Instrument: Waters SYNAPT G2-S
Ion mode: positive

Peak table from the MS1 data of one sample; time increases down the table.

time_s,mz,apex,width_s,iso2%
78,184.9690,7.4e2,40,-
78,167.9175,5.7e2,34,-
78,210.9327,5.0e2,19,-
78,219.8973,4.2e2,30,-
78,199.9897,3.4e2,23,-
78,352.1932,3.0e2,23,-
78,258.8618,2.8e2,21,-
78,274.8636,2.7e2,21,-
78,328.8620,2.7e2,17,-
78,224.9581,1.8e2,15,-
80,149.9843,1.1e3,74,-
80,161.9719,2.9e2,19,-
80,363.7889,2.7e2,30,-
80,305.8543,2.2e2,15,-
80,189.9610,2.0e2,23,-
80,161.8696,1.7e2,19,-
80,319.8593,1.4e2,15,-
83,246.8620,1.8e3,145,-
83,135.9456,4.0e2,32,-
83,165.9828,3.8e2,43,-
83,259.8547,3.2e2,38,-
83,160.9163,2.9e2,26,-
83,138.9717,2.9e2,19,-
83,226.8751,2.7e2,51,-
83,323.8307,2.4e2,23,-
83,304.8943,2.3e2,15,-
83,146.9750,2.3e2,23,-
83,258.8489,2.2e2,17,-
83,316.8682,2.2e2,13,-
83,172.9755,2.1e2,19,-
83,273.8858,2.0e2,25,-
85,231.8968,5.5e2,15,-
85,261.8915,2.6e2,19,-
85,194.9538,2.3e2,15,-
85,295.8889,2.3e2,26,-
85,291.8606,2.1e2,21,-
85,308.8697,2.0e2,16,-
87,153.9570,3.0e2,51,-
87,115.9797,2.2e2,23,-
89,267.9026,4.3e2,19,-
